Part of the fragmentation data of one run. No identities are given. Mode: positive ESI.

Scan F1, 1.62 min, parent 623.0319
125.990 5
269.935 5
287.948 5
289.940 7
290.931 5
291.941 5
329.955 5
331.952 14
351.957 8
393.968 29
395.966 6
413.976 17
415.971 15
455.986 24
457.978 7
475.991 24
477.989 43
540.004 100
541.009 14
558.015 34
559.020 6
623.031 98

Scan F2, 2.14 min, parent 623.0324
125.990 5
269.935 6
287.946 6
289.946 9
331.954 13
351.960 12
352.944 5
353.954 7
373.962 6
393.968 25
395.965 5
413.979 17
415.968 14
455.987 24
457.977 9
475.993 27
477.989 45
478.988 6
540.005 100
541.012 14
558.018 39
623.032 96

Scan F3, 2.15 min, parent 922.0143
301.139 13
302.146 3
678.007 2
922.019 100

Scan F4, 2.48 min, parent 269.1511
138.051 38
150.056 36
169.076 34
177.061 52
196.056 100
206.113 72
225.136 42
228.137 34
229.038 29
254.132 35

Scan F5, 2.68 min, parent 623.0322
269.935 5
287.949 4
289.943 6
331.954 11
333.953 6
351.964 10
373.962 6
393.969 22
395.964 5
413.977 13
415.971 17
416.963 4
455.987 23
457.975 7
475.988 24
477.989 36
478.980 5
540.006 100
541.008 11
558.016 33
559.021 5
623.033 98

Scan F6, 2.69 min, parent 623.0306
125.990 6
289.942 9
290.927 7
291.938 5
329.957 5
331.952 12
351.959 8
353.955 6
391.974 4
393.972 26
413.977 17
415.972 14
455.988 22
457.985 7
475.994 27
477.990 43
478.979 6
540.005 100
541.009 14
558.018 34
559.015 5
623.033 95

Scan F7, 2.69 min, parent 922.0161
226.024 3
300.989 3
301.072 80
301.148 6
302.001 3
302.068 11
303.041 3
303.079 5
344.003 2
421.204 2
566.942 3
626.128 3
671.039 2
712.891 2
789.986 3
922.014 100

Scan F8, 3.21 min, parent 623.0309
125.991 4
204.974 4
269.932 4
289.949 6
290.924 4
291.938 5
329.960 5
331.953 12
351.959 9
393.969 23
395.969 6
411.980 4
413.974 13
415.975 12
455.988 17
457.979 8
475.994 25
477.991 40
540.007 100
541.008 10
558.017 30
623.032 84

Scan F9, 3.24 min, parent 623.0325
125.991 5
269.938 5
289.944 8
291.938 7
292.921 4
311.946 5
329.960 5
331.954 12
351.962 11
353.951 5
393.968 22
413.976 17
415.971 12
455.990 17
457.986 7
475.993 23
477.987 41
478.987 6
540.006 100
541.012 11
558.017 37
623.031 96

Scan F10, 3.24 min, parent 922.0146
135.006 3
240.167 3
301.139 6
302.144 4
565.951 3
622.009 3
644.012 3
695.835 3
789.988 4
850.747 3
922.018 100

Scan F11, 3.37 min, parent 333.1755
98.102 5
172.092 8
185.089 5
199.126 6
214.108 13
227.119 29
228.112 6
231.059 6
245.129 9
255.110 10
257.134 10
273.119 100
274.078 7
274.129 13
277.143 5
290.112 6
291.076 6
291.125 28
293.693 6
305.045 5
311.171 5
315.173 9

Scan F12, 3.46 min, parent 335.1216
160.077 6
162.052 10
164.059 6
188.063 6
190.050 5
199.063 6
201.086 6
202.091 9
214.067 6
216.092 6
227.072 5
229.097 43
243.098 5
244.094 7
255.030 18
255.064 100
255.113 19
256.067 22
257.089 6
271.106 16
273.120 9
289.121 5

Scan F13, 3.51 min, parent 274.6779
103.051 6
108.006 13
119.081 6
125.977 6
125.992 6
126.021 100
127.015 5
128.018 7
131.084 5
133.099 10
136.110 12
141.084 5
147.108 5
157.070 4
162.122 4
174.093 5
184.078 6
199.146 4
213.112 4
214.111 4
230.005 6
268.218 7

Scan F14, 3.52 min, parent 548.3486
127.037 2
136.108 2
164.076 2
191.116 3
276.877 2
333.192 2
352.254 6
356.140 3
399.097 2
406.293 4
407.316 7
423.267 2
423.338 20
424.336 10
474.222 2
477.275 17
478.271 8
531.277 5
531.330 13
532.329 8
533.315 2
548.351 100

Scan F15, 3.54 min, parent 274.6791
105.064 5
107.992 5
108.014 8
114.102 5
126.020 100
128.015 10
133.102 6
155.065 5
167.077 8
175.121 5
189.149 15
208.100 4
215.085 4
266.186 5
268.205 10
271.229 5

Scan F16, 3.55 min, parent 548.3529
97.067 4
137.044 4
188.062 3
256.131 4
287.070 3
343.174 4
352.272 10
406.276 5
406.331 6
423.333 17
424.316 3
424.345 3
444.053 3
477.256 21
478.293 5
494.015 3
531.254 3
531.333 5
532.327 8
548.353 100

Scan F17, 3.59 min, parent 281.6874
105.059 2
107.079 2
108.012 8
109.104 3
121.102 2
126.020 100
127.023 3
128.016 5
133.099 3
148.112 3
149.017 3
150.027 4
164.136 2
195.117 2
220.191 2
221.198 3

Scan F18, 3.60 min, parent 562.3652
114.048 1
201.106 1
210.040 1
217.154 1
255.108 1
278.118 1
287.003 1
319.092 1
341.010 1
352.269 1
369.182 1
392.100 1
420.318 1
436.375 1
437.251 1
437.351 15
438.355 4
477.166 1
477.284 2
545.355 1
547.325 1
562.365 100

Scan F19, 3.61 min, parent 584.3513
145.998 3
148.001 13
166.003 3
189.143 3
211.152 3
365.194 3
413.497 4
459.344 5
499.236 5
567.303 5
567.342 5
584.348 100

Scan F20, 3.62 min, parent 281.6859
105.070 5
108.011 15
125.992 5
126.019 100
127.025 5
128.017 3
133.084 3
133.102 6
139.118 2
148.110 6
149.024 8
150.003 3
150.026 4
157.101 2
182.098 2
189.148 2
189.168 3
194.148 2
203.162 3
213.149 2
221.189 2
221.206 2

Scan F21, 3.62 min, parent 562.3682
107.077 2
170.060 2
185.098 2
221.205 5
254.153 2
306.128 2
319.221 2
350.239 2
355.126 2
364.078 2
373.141 2
437.293 3
437.350 15
438.295 2
438.346 7
439.331 4
477.287 6
533.183 2
538.169 2
545.327 2
555.280 2
562.364 100

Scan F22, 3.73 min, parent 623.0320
269.939 7
287.948 5
289.943 8
290.931 5
291.936 5
331.952 12
351.958 9
353.951 5
391.973 4
393.969 24
413.973 15
414.973 4
415.970 12
455.985 20
457.991 6
475.992 22
477.990 43
540.005 100
541.005 11
558.017 32
559.019 6
623.033 95

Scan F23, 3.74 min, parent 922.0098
203.084 3
206.098 3
301.107 5
301.141 13
303.052 5
455.063 3
560.246 3
643.998 3
677.993 10
691.206 3
922.005 100

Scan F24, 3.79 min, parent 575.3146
107.085 1
111.048 1
126.016 1
142.072 1
194.119 1
233.137 1
234.151 2
235.147 1
449.307 1
450.147 1
450.193 1
450.298 27
451.201 1
451.305 6
452.298 1
575.314 100

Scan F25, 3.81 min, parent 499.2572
126.021 5
136.108 3
148.002 59
149.004 2
149.999 2
157.098 2
159.112 2
162.129 2
185.132 2
197.125 3
211.147 3
227.142 3
229.161 2
319.238 2
335.240 2
352.263 21
353.260 5
364.156 4
374.246 7
375.254 3
461.267 2
499.260 100

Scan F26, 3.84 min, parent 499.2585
105.071 8
108.072 8
109.094 6
123.076 5
126.024 6
145.095 7
147.978 6
148.003 43
159.113 7
171.123 6
173.095 6
173.129 6
183.113 8
208.063 16
316.023 7
337.244 5
352.260 31
353.262 6
354.259 10
374.256 9
421.147 5
499.261 100

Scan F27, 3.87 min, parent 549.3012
126.012 5
133.086 5
142.088 7
148.005 9
154.084 8
175.110 7
185.128 7
208.062 10
209.127 6
217.158 5
285.072 8
327.204 5
333.249 5
424.283 45
425.186 5
425.252 10
427.257 5
452.315 5
485.268 7
500.214 6
515.979 5
549.297 100

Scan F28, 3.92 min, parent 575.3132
126.024 1
180.094 1
185.133 1
199.149 1
217.160 1
234.150 1
449.304 2
450.149 1
450.302 30
451.210 1
451.306 9
452.291 1
462.255 1
575.315 100

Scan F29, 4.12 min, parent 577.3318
126.022 2
135.106 1
147.116 1
150.131 1
199.119 1
199.145 1
217.156 2
235.150 1
236.164 1
342.174 1
424.318 1
451.327 1
452.179 1
452.231 2
452.316 27
453.299 6
453.321 6
454.316 2
531.299 1
538.230 1
556.258 2
577.330 100

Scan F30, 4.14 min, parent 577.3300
126.017 2
143.086 1
163.144 1
182.121 1
196.096 1
199.149 2
208.059 4
217.156 3
236.161 2
242.006 2
452.312 29
453.321 10
454.326 2
531.307 2
531.336 2
538.217 1
538.253 1
540.238 1
552.233 1
556.256 1
575.268 1
577.331 100

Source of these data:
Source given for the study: animalia
Mass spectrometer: maXis
Preparation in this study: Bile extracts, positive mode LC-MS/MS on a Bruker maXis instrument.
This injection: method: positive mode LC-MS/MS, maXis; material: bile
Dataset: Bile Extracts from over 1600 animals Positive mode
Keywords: Bile Acids, Animals, Bile Salts
